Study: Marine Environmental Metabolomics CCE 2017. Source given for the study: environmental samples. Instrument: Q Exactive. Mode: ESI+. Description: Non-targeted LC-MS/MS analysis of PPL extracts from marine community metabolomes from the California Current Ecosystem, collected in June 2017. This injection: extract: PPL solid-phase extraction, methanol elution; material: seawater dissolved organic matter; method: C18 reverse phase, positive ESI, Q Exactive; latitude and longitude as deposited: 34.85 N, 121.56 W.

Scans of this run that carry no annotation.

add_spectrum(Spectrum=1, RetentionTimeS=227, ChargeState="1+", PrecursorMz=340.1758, peak_list=[(80.0497, 153), (88.0394, 653), (95.0856, 158), (175.1120, 223), (202.1228, 165), (203.1069, 338), (262.1440, 121), (280.1540, 391), (322.1300, 144), (340.1762, 1000)])

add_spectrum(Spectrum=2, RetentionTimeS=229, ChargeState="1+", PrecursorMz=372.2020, peak_list=[(88.0394, 806), (95.0855, 261), (130.0863, 111), (175.1119, 355), (202.1225, 151), (203.1067, 435), (235.1329, 134), (294.1697, 145), (322.1646, 175), (354.1917, 1000)])

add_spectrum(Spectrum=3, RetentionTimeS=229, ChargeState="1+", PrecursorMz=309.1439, peak_list=[(120.0808, 384), (162.0762, 183), (203.1059, 133), (218.1176, 444), (246.1122, 742), (264.1232, 128), (277.1183, 194), (291.1317, 272), (292.1175, 613), (309.1438, 1000)])

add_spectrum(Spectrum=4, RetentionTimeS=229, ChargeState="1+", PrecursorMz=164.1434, peak_list=[(120.0808, 177), (135.1042, 846), (136.1121, 241), (164.1435, 1000)])

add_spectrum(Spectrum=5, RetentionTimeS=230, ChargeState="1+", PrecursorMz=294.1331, peak_list=[(160.0754, 51), (174.0912, 67), (188.0706, 54), (202.0862, 127), (230.0805, 44), (234.1120, 88), (248.1284, 42), (262.1072, 1000), (276.1231, 84), (294.1335, 546)])

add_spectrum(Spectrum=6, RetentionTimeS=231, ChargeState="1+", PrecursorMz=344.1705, peak_list=[(75.0443, 111), (82.0288, 48), (93.0699, 602), (100.0393, 559), (111.0806, 83), (121.1012, 390), (132.0656, 181), (146.0448, 437), (178.0711, 1000)])

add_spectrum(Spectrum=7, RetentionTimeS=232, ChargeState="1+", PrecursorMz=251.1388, peak_list=[(120.0808, 1000), (163.0755, 57), (180.1019, 997), (191.1190, 76), (251.1396, 142)])

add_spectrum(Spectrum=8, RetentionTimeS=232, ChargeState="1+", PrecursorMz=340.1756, peak_list=[(80.0496, 120), (88.0394, 1000), (95.0855, 110), (175.1118, 272), (202.1225, 123), (203.1066, 416), (235.1329, 108), (280.1539, 123), (322.2484, 123), (340.1758, 794)])

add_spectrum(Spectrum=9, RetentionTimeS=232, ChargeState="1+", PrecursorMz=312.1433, peak_list=[(87.0442, 286), (95.0855, 189), (161.0960, 162), (220.1332, 173), (248.1280, 173), (266.1381, 577), (280.0821, 149), (294.0969, 176), (294.1334, 288), (312.1441, 1000)])

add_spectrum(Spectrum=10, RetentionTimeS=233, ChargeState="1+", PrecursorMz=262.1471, peak_list=[(87.0440, 50), (87.0805, 78), (97.0648, 474), (129.0911, 431), (140.1069, 41), (172.1333, 997), (200.1282, 1000), (262.1461, 518)])

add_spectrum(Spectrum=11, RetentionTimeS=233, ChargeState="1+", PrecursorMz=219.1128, peak_list=[(132.0809, 56), (159.0918, 649), (160.0758, 1000), (177.1023, 342), (201.1024, 156), (201.1389, 45), (202.0863, 100), (219.1142, 156)])

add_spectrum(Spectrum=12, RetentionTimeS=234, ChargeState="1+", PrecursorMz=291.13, peak_list=[(124.0757, 402), (215.1182, 313), (228.1019, 55), (245.1287, 707), (246.1126, 72), (247.1443, 51), (259.1075, 101), (273.1233, 258), (274.1071, 106), (291.1333, 1000)])

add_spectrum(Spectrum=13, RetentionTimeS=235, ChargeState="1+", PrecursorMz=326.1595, peak_list=[(80.0497, 190), (140.0708, 163), (202.1229, 177), (238.1438, 164), (248.1277, 223), (262.1442, 164), (280.1537, 601), (308.1132, 165), (308.1492, 165), (326.1606, 1000)])

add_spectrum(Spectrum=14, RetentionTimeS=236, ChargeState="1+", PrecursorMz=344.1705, peak_list=[(75.0443, 102), (93.0700, 519), (100.0393, 438), (121.1012, 313), (132.0657, 179), (146.0447, 404), (178.0711, 1000), (309.0963, 84), (309.1327, 76), (326.1568, 94)])

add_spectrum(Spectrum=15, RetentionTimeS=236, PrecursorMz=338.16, peak_list=[(88.0394, 1000), (93.0698, 83), (95.0855, 90), (173.0963, 332), (200.1072, 102), (201.0910, 165), (260.1281, 81), (278.1385, 101), (320.1506, 97), (338.1601, 515)])

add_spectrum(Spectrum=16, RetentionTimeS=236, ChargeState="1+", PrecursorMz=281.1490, peak_list=[(81.0700, 59), (84.0445, 60), (84.0809, 74), (120.0808, 742), (163.0756, 57), (180.1019, 1000), (221.1294, 142), (249.1232, 55), (263.1376, 64), (281.1490, 302)])

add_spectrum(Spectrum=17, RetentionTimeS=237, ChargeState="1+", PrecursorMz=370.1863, peak_list=[(80.0496, 106), (88.0394, 275), (93.0700, 138), (173.0962, 91), (260.1280, 92), (278.1379, 114), (310.1642, 374), (338.1595, 90), (352.1747, 94), (370.1867, 1000)])

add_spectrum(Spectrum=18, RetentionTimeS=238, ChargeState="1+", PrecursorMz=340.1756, peak_list=[(80.0496, 174), (88.0394, 1000), (95.0855, 167), (140.0705, 104), (175.1119, 271), (202.1226, 149), (203.1066, 423), (235.1330, 101), (280.1541, 210), (340.1758, 900)])

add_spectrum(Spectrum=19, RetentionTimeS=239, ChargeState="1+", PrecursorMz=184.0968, peak_list=[(110.0601, 201), (124.0757, 1000), (138.0913, 220), (152.0707, 46), (166.0863, 253), (184.0969, 607)])

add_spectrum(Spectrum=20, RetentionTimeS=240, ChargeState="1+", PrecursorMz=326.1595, peak_list=[(80.0496, 155), (166.0863, 234), (175.1118, 380), (202.1226, 428), (203.1067, 496), (212.0915, 241), (262.1435, 453), (280.1539, 604), (308.1483, 315), (326.1597, 1000)])

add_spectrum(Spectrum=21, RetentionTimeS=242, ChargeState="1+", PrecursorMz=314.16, peak_list=[(145.1011, 120), (173.0961, 208), (190.1226, 231), (201.0909, 160), (218.1176, 274), (236.1281, 341), (250.1436, 1000), (268.1541, 377), (296.1485, 300), (314.1579, 407)])

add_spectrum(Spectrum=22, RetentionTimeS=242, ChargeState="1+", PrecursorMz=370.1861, peak_list=[(94.0651, 30), (117.0546, 313), (132.0807, 60), (143.0340, 31), (164.0705, 38), (178.0863, 201), (192.1019, 98), (206.0810, 40), (238.1074, 479), (370.1862, 1000)])

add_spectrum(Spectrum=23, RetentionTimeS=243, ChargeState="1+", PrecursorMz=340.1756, peak_list=[(80.0496, 163), (88.0393, 1000), (95.0855, 156), (140.0705, 111), (175.1117, 260), (202.1225, 153), (203.1065, 407), (235.1327, 105), (280.1538, 194), (340.1753, 772)])

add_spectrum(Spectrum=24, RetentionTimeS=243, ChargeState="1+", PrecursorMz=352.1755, peak_list=[(93.0700, 127), (94.0651, 118), (102.0550, 444), (125.0598, 198), (142.0863, 455), (214.1226, 108), (292.1538, 577), (334.1298, 191), (334.1658, 144), (352.1759, 1000)])

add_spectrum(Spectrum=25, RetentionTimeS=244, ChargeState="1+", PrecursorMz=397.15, peak_list=[(173.0961, 403), (273.1116, 497), (287.1270, 506), (315.1230, 549), (333.1345, 630), (351.1459, 452), (361.1310, 526), (365.1346, 541), (379.1440, 784), (397.1517, 1000)])

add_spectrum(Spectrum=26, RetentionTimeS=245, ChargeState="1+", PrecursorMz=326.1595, peak_list=[(80.0496, 233), (95.0855, 170), (140.0706, 146), (166.0863, 179), (175.1118, 182), (202.1226, 299), (207.1382, 165), (262.1435, 239), (280.1540, 1000), (326.1598, 862)])

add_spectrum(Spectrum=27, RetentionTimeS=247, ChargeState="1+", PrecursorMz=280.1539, peak_list=[(80.0497, 252), (95.0855, 156), (133.1012, 143), (174.1275, 124), (202.1223, 126), (220.1327, 114), (248.1282, 150), (262.1070, 132), (262.1429, 172), (280.1546, 1000)])

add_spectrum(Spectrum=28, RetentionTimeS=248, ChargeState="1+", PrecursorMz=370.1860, peak_list=[(117.0547, 223), (132.0808, 35), (178.0864, 88), (192.1018, 69), (238.1075, 234), (250.1438, 33), (292.1536, 43), (296.1488, 68), (352.1762, 29), (370.1863, 1000)])

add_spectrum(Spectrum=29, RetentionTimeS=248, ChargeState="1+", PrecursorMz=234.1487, peak_list=[(117.0699, 82), (160.1122, 1000), (234.1489, 693)])

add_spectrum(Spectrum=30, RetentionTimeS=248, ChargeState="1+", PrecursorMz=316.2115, peak_list=[(81.0700, 944), (84.0445, 153), (86.0965, 105), (95.0855, 374), (116.0706, 301), (130.0499, 270), (137.1325, 415), (145.0494, 67), (157.1335, 61), (162.0762, 1000)])

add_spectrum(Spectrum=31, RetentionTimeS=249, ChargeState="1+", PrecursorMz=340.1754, peak_list=[(80.0496, 161), (88.0394, 1000), (95.0855, 144), (175.1118, 272), (202.1226, 147), (203.1066, 416), (235.1329, 113), (280.1541, 202), (322.1651, 109), (340.1759, 928)])

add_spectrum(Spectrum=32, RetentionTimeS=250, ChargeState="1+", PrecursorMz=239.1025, peak_list=[(133.0759, 35), (147.0553, 25), (161.0710, 287), (179.0818, 81), (180.0893, 47), (189.0659, 44), (193.0976, 65), (207.0767, 114), (221.0925, 104), (239.1027, 1000)])

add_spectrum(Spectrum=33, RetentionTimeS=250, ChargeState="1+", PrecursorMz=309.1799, peak_list=[(86.0966, 1000), (136.0758, 303), (137.0596, 101), (179.0703, 328), (196.0969, 677), (203.1055, 48), (245.1145, 43), (277.1186, 91), (291.1308, 69), (309.1819, 427)])

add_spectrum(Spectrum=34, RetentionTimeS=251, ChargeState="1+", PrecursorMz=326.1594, peak_list=[(80.0497, 164), (202.1226, 483), (206.1176, 134), (220.1334, 164), (248.1279, 172), (262.1436, 432), (266.1382, 141), (280.1540, 1000), (308.1487, 189), (326.1596, 937)])

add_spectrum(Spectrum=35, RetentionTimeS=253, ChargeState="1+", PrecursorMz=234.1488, peak_list=[(117.0698, 89), (160.1122, 1000), (188.0031, 80), (202.1229, 50), (234.1488, 965)])

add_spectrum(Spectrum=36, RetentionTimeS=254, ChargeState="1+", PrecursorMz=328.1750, peak_list=[(75.0443, 136), (84.0445, 224), (93.0699, 688), (111.0804, 105), (116.0705, 450), (121.1011, 463), (130.0498, 389), (145.0495, 100), (162.0761, 1000), (328.1750, 135)])

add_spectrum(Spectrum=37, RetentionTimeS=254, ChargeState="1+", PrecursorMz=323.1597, peak_list=[(84.0445, 145), (116.0706, 241), (120.0808, 934), (144.0656, 380), (158.0814, 101), (159.0654, 68), (176.0919, 1000), (263.1393, 74), (291.1336, 75), (323.1599, 273)])

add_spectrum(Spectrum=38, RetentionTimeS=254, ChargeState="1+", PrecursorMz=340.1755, peak_list=[(80.0497, 123), (88.0394, 680), (95.0855, 124), (175.1118, 183), (202.1226, 241), (203.1067, 296), (248.1281, 310), (280.1540, 333), (308.1486, 149), (340.1761, 1000)])

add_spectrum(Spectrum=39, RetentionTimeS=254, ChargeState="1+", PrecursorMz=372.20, peak_list=[(88.0394, 1000), (95.0856, 394), (175.1119, 392), (202.1227, 196), (203.1067, 516), (207.1382, 145), (235.1331, 158), (294.1693, 197), (354.1916, 844), (372.2044, 187)])

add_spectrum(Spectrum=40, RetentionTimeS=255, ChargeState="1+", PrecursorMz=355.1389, peak_list=[(189.0912, 580), (203.1066, 597), (217.1226, 559), (231.1019, 631), (273.1122, 770), (291.1231, 798), (309.1339, 562), (319.1180, 786), (337.1310, 1000), (355.1423, 698)])

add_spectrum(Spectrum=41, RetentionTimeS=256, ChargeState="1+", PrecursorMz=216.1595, peak_list=[(81.0701, 291), (93.0699, 377), (121.1012, 1000), (131.0856, 173), (148.1121, 266), (149.0962, 494), (166.1228, 394), (167.1067, 253), (184.1333, 295), (216.1591, 822)])

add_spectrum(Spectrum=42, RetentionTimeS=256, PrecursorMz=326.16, peak_list=[(95.0856, 208), (161.0963, 179), (175.1120, 226), (202.1226, 271), (203.1068, 251), (248.1283, 239), (280.1537, 617), (294.1336, 181), (308.1495, 214), (326.1605, 1000)])

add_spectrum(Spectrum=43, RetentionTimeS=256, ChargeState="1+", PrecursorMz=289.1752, peak_list=[(84.0445, 297), (86.0965, 1000), (144.0656, 134), (146.1176, 761), (212.1282, 112), (272.1490, 119)])

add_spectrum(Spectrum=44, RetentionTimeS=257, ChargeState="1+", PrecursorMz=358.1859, peak_list=[(202.1226, 448), (214.1074, 232), (230.1177, 127), (234.1490, 193), (248.1280, 261), (262.1435, 314), (280.1541, 425), (294.1693, 363), (308.1484, 181), (340.1758, 1000)])

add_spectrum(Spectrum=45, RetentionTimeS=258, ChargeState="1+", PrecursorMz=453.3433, peak_list=[(96.0807, 94), (113.1072, 64), (114.0914, 303), (209.1649, 377), (226.1916, 106), (227.1759, 53), (228.1594, 87), (322.2488, 367), (435.3331, 689), (453.3435, 1000)])

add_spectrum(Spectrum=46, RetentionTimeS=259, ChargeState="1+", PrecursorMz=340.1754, peak_list=[(80.0496, 76), (88.0394, 658), (95.0855, 177), (175.1119, 150), (202.1226, 133), (203.1066, 179), (248.1278, 93), (280.1540, 363), (308.1482, 144), (340.1758, 1000)])

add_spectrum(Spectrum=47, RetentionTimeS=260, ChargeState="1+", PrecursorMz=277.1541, peak_list=[(120.0808, 369), (130.0863, 1000), (277.1544, 186)])

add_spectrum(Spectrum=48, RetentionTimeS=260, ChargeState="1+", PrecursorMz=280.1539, peak_list=[(80.0497, 258), (95.0856, 221), (122.0965, 131), (124.0758, 140), (181.1101, 132), (202.1227, 453), (220.1331, 198), (248.1268, 136), (262.1440, 281), (280.1546, 1000)])

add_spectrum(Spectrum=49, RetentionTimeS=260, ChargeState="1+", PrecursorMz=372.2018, peak_list=[(88.0394, 1000), (95.0855, 314), (175.1120, 349), (202.1227, 176), (203.1064, 516), (235.1329, 180), (294.1698, 132), (322.1651, 142), (340.1753, 172), (354.1919, 866)])

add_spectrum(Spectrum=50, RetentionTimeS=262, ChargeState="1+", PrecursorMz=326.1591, peak_list=[(95.0855, 411), (161.0961, 207), (175.1117, 343), (193.1223, 189), (202.1225, 202), (203.1066, 304), (248.1279, 251), (266.1384, 153), (280.1539, 546), (326.1595, 1000)])

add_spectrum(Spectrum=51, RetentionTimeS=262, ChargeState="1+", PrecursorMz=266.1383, peak_list=[(95.0858, 129), (133.1013, 294), (145.1016, 123), (175.1115, 116), (193.1220, 231), (220.1330, 291), (234.1125, 156), (248.0923, 118), (248.1287, 124), (266.1386, 1000)])

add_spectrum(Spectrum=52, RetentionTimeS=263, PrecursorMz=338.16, peak_list=[(88.0393, 1000), (173.0954, 122), (260.1282, 118), (292.1540, 124), (306.1335, 155), (307.0552, 95), (320.1132, 125), (320.1502, 280), (320.1875, 93), (338.1584, 925)])

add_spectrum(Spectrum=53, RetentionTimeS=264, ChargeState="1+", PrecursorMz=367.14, peak_list=[(201.0908, 433), (243.1015, 418), (257.1162, 514), (285.1122, 410), (303.1229, 710), (321.1350, 486), (331.1166, 395), (335.1223, 709), (349.1311, 769), (367.1440, 1000)])

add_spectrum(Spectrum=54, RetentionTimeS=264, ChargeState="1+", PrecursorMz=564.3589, peak_list=[(86.0966, 53), (87.0441, 44), (89.0598, 1000), (133.0859, 648), (177.1115, 190), (184.0736, 64), (547.3300, 46)])

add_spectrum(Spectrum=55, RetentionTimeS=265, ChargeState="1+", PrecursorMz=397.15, peak_list=[(227.1071, 405), (287.1272, 421), (291.1332, 460), (315.1223, 454), (333.1375, 677), (351.1512, 400), (361.1300, 479), (365.1307, 403), (379.1417, 545), (397.1525, 1000)])

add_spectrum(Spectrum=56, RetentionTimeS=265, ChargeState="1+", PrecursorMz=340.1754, peak_list=[(88.0393, 157), (166.0862, 239), (202.1224, 641), (206.1174, 158), (220.1331, 154), (230.1174, 171), (262.1433, 467), (280.1537, 1000), (322.1643, 153), (340.1754, 867)])

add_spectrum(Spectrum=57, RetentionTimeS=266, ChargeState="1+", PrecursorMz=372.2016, peak_list=[(88.0394, 1000), (95.0856, 318), (175.1119, 399), (202.1226, 184), (203.1067, 476), (207.1381, 133), (235.1330, 133), (294.1693, 171), (322.1646, 168), (354.1915, 982)])

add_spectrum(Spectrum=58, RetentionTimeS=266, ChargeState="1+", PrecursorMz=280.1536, peak_list=[(80.0496, 188), (108.0808, 334), (122.0964, 192), (166.0860, 197), (174.1275, 212), (181.1098, 374), (202.1225, 709), (220.1329, 253), (262.1438, 225), (280.1545, 1000)])

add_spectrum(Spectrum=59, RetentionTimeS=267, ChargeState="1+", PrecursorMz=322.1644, peak_list=[(80.0496, 152), (106.0654, 184), (166.0865, 311), (202.1223, 177), (226.1080, 231), (230.1169, 137), (262.1434, 381), (290.1384, 117), (304.1547, 122), (322.1650, 1000)])

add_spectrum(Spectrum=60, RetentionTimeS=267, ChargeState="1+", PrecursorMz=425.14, peak_list=[(287.1292, 567), (315.1228, 591), (329.1015, 608), (347.1122, 590), (361.1269, 852), (379.1364, 520), (389.1162, 545), (407.1281, 639), (407.1762, 647), (425.1358, 1000)])
